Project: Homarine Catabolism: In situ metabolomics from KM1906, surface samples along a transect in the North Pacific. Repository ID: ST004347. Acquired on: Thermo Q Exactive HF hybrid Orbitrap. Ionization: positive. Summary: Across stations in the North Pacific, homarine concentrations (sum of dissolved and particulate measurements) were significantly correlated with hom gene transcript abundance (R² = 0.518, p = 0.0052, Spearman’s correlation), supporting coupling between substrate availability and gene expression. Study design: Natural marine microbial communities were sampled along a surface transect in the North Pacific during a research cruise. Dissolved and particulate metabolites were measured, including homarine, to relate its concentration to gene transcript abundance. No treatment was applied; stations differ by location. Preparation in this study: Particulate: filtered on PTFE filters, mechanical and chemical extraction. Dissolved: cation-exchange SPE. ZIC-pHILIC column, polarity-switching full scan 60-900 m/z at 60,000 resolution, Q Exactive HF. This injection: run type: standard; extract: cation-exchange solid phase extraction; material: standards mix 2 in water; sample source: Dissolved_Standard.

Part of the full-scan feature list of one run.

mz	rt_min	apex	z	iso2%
133.097	0.10	1.3e5	-	-
174.132	0.10	1.2e5	-	-
126.092	0.10	1.1e5	-	-
97.992	0.12	1.7e5	-	-
123.041	0.12	1.5e5	-	-
168.946	0.12	1.5e5	-	-
227.331	0.12	4.2e4	-	-
136.022	0.13	1.2e5	-	-
290.884	0.13	7.1e4	-	-
184.920	0.13	3.7e4	-	-
78.956	0.15	7.8e4	-	-
410.161	0.15	7.1e4	-	-
88.096	0.15	4.4e4	-	-
286.117	0.15	3.9e4	-	-
423.157	0.15	3.4e4	-	-
229.905	0.15	3.4e4	-	-
170.190	0.15	2.8e4	-	-
178.986	0.15	2.8e4	-	-
340.394	0.15	2.7e4	-	-
367.094	0.16	1.4e5	-	-
309.041	0.16	1.3e5	-	-
397.166	0.16	1.2e5	-	-
107.967	0.16	1.1e5	-	-
75.094	0.16	6.9e4	-	-
68.050	0.16	6.2e4	-	-
354.099	0.16	4.8e4	-	-
312.229	0.16	4.6e4	-	-
365.103	0.16	4.4e4	-	-
160.901	0.16	3.7e4	-	-
273.254	0.16	2.8e4	-	-
452.295	0.16	2.7e4	-	-
83.086	0.16	2.4e4	-	-
149.013	0.18	3.9e4	-	-
362.984	0.18	2.8e4	-	-
208.191	0.18	2.7e4	-	-
257.153	0.19	8.7e4	-	-
143.107	0.19	2.0e4	-	-
358.985	0.19	2.0e4	-	-
285.200	0.21	7.2e4	-	-
358.201	0.21	6.1e4	-	-
108.081	0.21	5.4e4	-	-
467.119	0.21	3.7e4	-	-
469.115	0.21	2.4e4	-	-
243.207	0.22	2.6e4	-	-
475.297	0.22	2.3e4	-	-
359.988	0.22	2.0e4	-	-
708.512	0.24	4.3e4	-	-
139.988	0.24	3.7e4	-	-
211.108	0.24	2.2e4	-	-
106.066	0.24	2.1e4	-	-
371.327	0.24	2.0e4	-	-
131.162	0.25	9.0e4	-	-
340.268	0.25	8.9e4	-	-
413.052	0.25	5.0e4	-	-
286.212	0.25	3.3e4	-	-
388.212	0.25	2.8e4	-	-
172.097	0.25	2.5e4	-	-
141.113	0.29	6.7e4	-	-
135.102	0.29	4.7e4	-	-
146.154	0.29	2.9e4	-	-
88.113	0.33	1.0e5	-	-
193.002	0.33	3.3e4	-	-
358.234	0.37	3.0e4	-	-
680.480	0.38	2.3e4	-	-
105.045	0.40	4.3e4	-	-
107.061	0.41	5.0e4	-	-
120.081	0.41	2.2e4	-	-
150.128	0.41	2.1e4	-	-
220.169	0.41	2.1e4	-	-
112.062	0.43	1.7e5	-	-
260.151	0.43	9.7e4	-	-
69.045	0.43	5.7e4	-	-
96.056	0.43	5.1e4	-	-
120.056	0.43	3.7e4	-	-
134.096	0.43	3.0e4	-	-
158.096	0.43	2.9e4	-	-
137.057	0.43	2.6e4	-	-
213.077	0.43	2.1e4	-	-
182.027	0.43	2.0e4	-	-
95.024	0.45	1.4e5	-	-
96.045	0.45	5.1e4	-	-
144.081	0.45	4.2e4	-	-
149.117	0.45	3.7e4	-	-
73.065	0.45	3.4e4	-	-
106.065	0.45	2.6e4	-	-
113.046	0.45	2.2e4	-	-
397.166	0.45	2.1e4	-	-
186.953	0.46	2.1e4	-	-
70.041	0.46	2.1e4	-	-
339.088	0.48	3.1e4	-	-
325.080	0.48	2.3e4	-	-
227.323	0.48	2.2e4	-	-
709.515	0.48	2.2e4	-	-
420.332	0.48	2.0e4	-	-
101.079	0.49	2.7e4	-	-
199.054	0.51	3.5e4	-	-
84.056	0.53	2.4e4	-	-
199.169	0.54	2.8e4	-	-
208.170	0.59	2.3e4	-	-
419.047	0.60	3.8e4	-	-
77.039	0.60	3.0e4	-	-
340.348	0.60	2.0e4	-	-
290.009	0.62	2.8e4	-	-
342.108	0.67	6.1e4	-	-
344.076	0.68	3.5e4	-	-
126.066	0.68	2.1e4	-	-
91.030	0.70	6.0e4	-	-
150.027	0.71	2.4e4	-	-
336.326	0.74	5.3e4	-	-
338.056	0.74	3.0e4	-	-
198.128	0.76	2.4e4	-	-
141.113	0.78	7.9e4	-	-
134.063	0.84	6.4e4	-	-
265.104	0.87	2.6e4	-	-
256.165	0.87	2.5e4	-	-
84.058	0.89	2.9e4	-	-
191.111	0.90	2.0e4	-	-
141.113	0.93	7.1e4	-	-
400.887	0.95	5.3e4	-	-
193.134	0.96	2.7e4	-	-
474.894	0.96	2.4e4	-	-
332.186	0.96	2.3e4	-	-
95.024	0.99	1.4e5	-	-
141.113	0.99	8.0e4	-	-
360.180	1.03	2.0e4	-	-
227.201	1.06	2.0e4	-	-
141.113	1.10	7.3e4	-	-
212.033	1.10	3.6e4	-	-
134.063	1.12	5.4e4	-	-
256.059	1.12	2.8e4	-	-
84.058	1.12	2.8e4	-	-
396.916	1.12	2.6e4	-	-
549.080	1.12	2.2e4	-	-
244.264	1.13	2.8e4	-	-
89.060	1.13	2.1e4	-	-
141.113	1.17	8.4e4	-	-
188.027	1.18	2.1e4	-	-
131.118	1.21	1.5e5	-	-
137.057	1.21	2.6e4	-	-
97.051	1.21	2.5e4	-	-
294.952	1.23	7.3e4	-	-
96.056	1.23	5.8e4	-	-
335.978	1.23	4.2e4	-	-
120.056	1.23	3.7e4	-	-
69.045	1.23	3.7e4	-	-
107.061	1.23	3.6e4	-	-
85.051	1.23	3.4e4	-	-
123.055	1.23	3.3e4	-	-
106.065	1.23	2.8e4	-	-
225.134	1.23	2.4e4	-	-
334.944	1.23	2.2e4	-	-
536.165	1.24	3.0e4	1	-
477.108	1.24	2.6e4	-	-
77.039	1.26	2.6e4	-	-
241.059	1.26	2.2e4	-	-
100.112	1.31	1.3e5	-	-
313.996	1.31	4.7e4	-	-
318.300	1.31	2.1e4	-	-
421.045	1.34	2.1e4	-	-
371.327	1.34	2.1e4	-	-
318.028	1.37	4.0e4	-	-
116.053	1.38	3.7e4	-	-
88.051	1.38	2.6e4	-	-
628.195	1.41	3.6e4	-	-
654.332	1.43	4.2e4	-	-
682.363	1.43	3.3e4	-	-
629.195	1.43	2.5e4	1	-
702.214	1.43	2.5e4	-	-
112.062	1.45	7.6e4	-	-
554.176	1.45	4.8e4	1	38
480.157	1.45	4.3e4	1	-
634.297	1.45	3.9e4	1	-
223.064	1.45	2.8e4	-	-
703.214	1.45	2.4e4	-	-
371.101	1.45	2.2e4	-	-
406.139	1.45	2.1e4	-	-
540.374	1.46	9.4e4	1	-
676.308	1.46	8.5e4	1	-
564.276	1.46	6.2e4	1	-
389.112	1.46	4.0e4	-	-
335.011	1.46	3.5e4	-	-
573.228	1.46	3.4e4	-	-
721.365	1.46	3.1e4	-	-
430.191	1.46	2.8e4	-	-
463.131	1.46	2.4e4	-	-
297.082	1.46	2.1e4	-	-
505.239	1.48	1.3e5	1	-
608.302	1.48	6.7e4	-	-
550.296	1.48	6.3e4	1	-
618.286	1.48	4.5e4	-	-
506.208	1.48	2.2e4	-	-
448.202	1.49	2.7e4	-	-
494.207	1.52	5.1e4	-	-
545.234	1.52	4.4e4	1	-
491.281	1.52	3.8e4	-	-
144.081	1.52	3.5e4	-	-
563.244	1.52	3.4e4	1	-
533.233	1.52	3.1e4	-	-
484.312	1.52	2.7e4	-	-
302.137	1.52	2.5e4	-	-
624.297	1.52	2.5e4	-	-
535.249	1.52	2.1e4	-	-
421.238	1.54	8.8e4	-	-
247.123	1.54	7.8e4	-	-
461.197	1.54	7.2e4	-	-
466.176	1.54	6.4e4	-	-
460.270	1.54	3.6e4	-	-
609.305	1.54	3.1e4	-	-
445.233	1.54	3.0e4	-	-
561.229	1.54	2.7e4	-	-
548.182	1.54	2.7e4	-	-
377.150	1.54	2.6e4	-	-
493.327	1.54	2.0e4	-	-
388.182	1.55	1.0e5	1	-
392.176	1.55	3.7e4	-	-
476.245	1.55	2.3e4	-	-
301.133	1.57	1.1e5	-	-
347.139	1.57	5.3e4	-	-
174.091	1.57	3.4e4	-	-
369.200	1.57	3.1e4	-	-
267.123	1.57	2.0e4	-	-
302.305	1.57	2.0e4	-	-
142.159	1.57	2.0e4	-	-
222.170	1.58	1.4e5	-	-
319.144	1.58	1.2e5	1	-
333.123	1.58	1.1e5	1	-
129.055	1.58	8.4e4	-	-
392.197	1.58	5.6e4	-	-
462.200	1.58	3.0e4	-	-
422.242	1.58	2.9e4	-	-
267.952	1.58	2.6e4	-	-
440.285	1.58	2.0e4	-	-
404.176	1.60	1.3e5	1	-
364.202	1.60	6.2e4	-	-
202.086	1.60	5.9e4	-	-
191.118	1.60	5.2e4	-	-
307.108	1.60	4.9e4	-	-
449.236	1.60	3.9e4	-	-
105.070	1.60	3.8e4	-	-
361.118	1.60	3.5e4	-	-
101.024	1.60	3.1e4	-	-
316.212	1.62	1.0e5	1	-
479.244	1.62	5.8e4	-	-
420.199	1.62	4.9e4	-	-
85.065	1.62	4.7e4	-	-
307.097	1.62	2.3e4	-	-
336.228	1.62	2.1e4	-	-
335.206	1.63	1.6e5	1	-
84.064	1.63	1.6e5	-	-
262.129	1.63	1.1e5	-	-
98.985	1.63	7.1e4	-	-
204.123	1.63	6.7e4	-	-
71.050	1.63	4.5e4	-	-
434.243	1.63	3.0e4	-	-
125.096	1.63	2.1e4	-	-
203.091	1.65	1.6e5	-	-
183.078	1.65	1.5e5	-	-
448.233	1.65	7.7e4	-	-
495.239	1.65	7.2e4	1	-
187.096	1.65	6.9e4	-	-
261.133	1.65	6.9e4	-	-
380.228	1.65	4.5e4	-	-
416.176	1.65	4.3e4	-	-
169.086	1.65	3.0e4	-	-
181.122	1.65	2.7e4	-	-
346.222	1.65	2.6e4	-	-
304.175	1.65	2.5e4	-	-
332.186	1.65	2.3e4	-	-
91.055	1.66	1.4e5	-	-
266.242	1.66	1.4e5	-	-
175.179	1.66	1.1e5	-	-
420.171	1.66	8.8e4	1	-
279.093	1.66	6.9e4	-	-
113.060	1.66	4.5e4	-	-
111.081	1.66	4.4e4	-	-
408.191	1.66	3.9e4	-	-
171.154	1.66	3.9e4	-	-
234.185	1.66	3.5e4	-	-
355.368	1.66	3.4e4	-	-
283.118	1.66	3.2e4	-	-
290.196	1.66	3.1e4	-	-
203.174	1.66	3.0e4	-	-
262.144	1.66	2.9e4	-	-
107.061	1.66	2.2e4	-	-
167.107	1.66	2.1e4	-	-
220.170	1.66	2.0e4	-	-
380.191	1.68	1.6e5	1	-
362.223	1.68	1.2e5	1	-
246.134	1.68	1.0e5	-	-
141.113	1.68	9.4e4	-	-
432.171	1.68	7.8e4	-	-
236.149	1.68	7.7e4	-	-
89.060	1.68	6.3e4	-	-
336.238	1.68	5.1e4	-	-
218.139	1.68	5.0e4	-	-
206.102	1.68	4.8e4	-	-
353.936	1.68	4.1e4	-	-
238.211	1.68	4.1e4	-	-
232.154	1.68	3.9e4	-	-
448.166	1.68	3.3e4	-	-
465.229	1.68	3.3e4	-	-
129.091	1.68	2.9e4	-	-
363.165	1.68	2.8e4	-	-
272.185	1.68	2.8e4	-	-
168.123	1.68	2.4e4	-	-
288.253	1.68	2.3e4	-	-
131.086	1.68	2.2e4	-	-
252.217	1.70	1.4e5	-	-
250.165	1.70	1.1e5	-	-
324.201	1.70	9.4e4	-	-
285.140	1.70	6.8e4	-	-
119.071	1.70	6.7e4	-	-
336.165	1.70	6.6e4	-	-
347.187	1.70	6.5e4	-	-
277.155	1.70	6.4e4	-	-
241.133	1.70	6.4e4	-	-
201.076	1.70	6.2e4	-	-
161.096	1.70	5.7e4	-	-
300.217	1.70	5.1e4	-	-
109.101	1.70	4.9e4	-	-
422.265	1.70	4.8e4	-	-
291.180	1.70	4.5e4	-	-
349.118	1.70	4.1e4	-	-
155.070	1.70	3.9e4	-	-
255.159	1.70	3.8e4	-	-
205.107	1.70	3.7e4	-	-
145.122	1.70	3.6e4	-	-
244.154	1.70	3.1e4	-	-
348.202	1.70	3.0e4	-	-
123.081	1.70	2.9e4	-	-
235.080	1.70	2.8e4	-	-
366.212	1.70	2.8e4	-	-
330.228	1.70	2.6e4	-	-
311.233	1.70	2.6e4	-	-
82.066	1.70	2.3e4	-	-
197.165	1.71	1.1e5	-	-
165.195	1.71	1.1e5	-	-
216.123	1.71	1.0e5	-	-
260.186	1.71	6.2e4	-	-
188.071	1.71	6.0e4	-	-
197.117	1.71	5.4e4	-	-
391.129	1.71	4.7e4	-	-
254.136	1.71	4.2e4	-	-
97.065	1.71	3.7e4	-	-
450.182	1.71	3.3e4	-	-
160.076	1.71	3.3e4	-	-
116.127	1.71	3.0e4	-	-
331.108	1.71	2.5e4	-	-
312.041	1.71	2.5e4	-	-
399.109	1.71	2.2e4	-	-
180.159	1.73	1.2e5	-	-
103.039	1.73	5.3e4	-	-
200.128	1.73	3.1e4	-	-
141.091	1.73	2.9e4	-	-
102.055	1.74	9.4e4	-	-
257.099	1.74	8.3e4	-	-
128.071	1.74	5.0e4	-	-
151.179	1.76	9.7e4	-	-
257.107	1.76	9.1e4	-	-
382.176	1.76	7.1e4	-	-
462.181	1.76	6.6e4	-	-
172.097	1.76	3.9e4	-	-
93.045	1.76	3.0e4	-	-
348.171	1.76	3.0e4	-	-
186.112	1.76	2.7e4	-	-
208.127	1.77	4.0e4	-	-
351.189	1.77	3.4e4	-	-
309.179	1.77	3.1e4	-	-
262.071	1.77	2.9e4	-	-
215.128	1.77	2.8e4	-	-
236.092	1.77	2.6e4	-	-
154.086	1.77	2.4e4	-	-
160.133	1.77	2.1e4	-	-
307.096	1.77	2.0e4	-	-
364.166	1.79	1.3e5	1	-
287.118	1.79	9.1e4	-	-
144.044	1.79	6.6e4	-	-
198.185	1.79	3.7e4	-	-
228.063	1.79	2.9e4	-	-
144.102	1.79	2.8e4	-	-
158.081	1.80	1.4e5	-	-
95.086	1.80	1.1e5	-	-
105.045	1.80	3.7e4	-	-
73.065	1.80	3.1e4	-	-
168.138	1.80	2.6e4	-	-
338.150	1.80	2.3e4	-	-
438.260	1.82	4.4e4	-	-
359.101	1.82	3.8e4	-	-
199.133	1.82	2.7e4	-	-
338.121	1.82	2.5e4	-	-
167.107	1.82	2.3e4	-	-
266.160	1.83	1.5e5	-	-
188.128	1.83	1.3e5	-	-
146.980	1.83	1.2e5	-	-
308.176	1.83	1.1e5	-	-
229.172	1.83	1.0e5	-	-
335.217	1.83	7.1e4	-	-
243.084	1.83	5.7e4	-	-
159.063	1.83	3.1e4	-	-
273.254	1.83	2.5e4	-	-
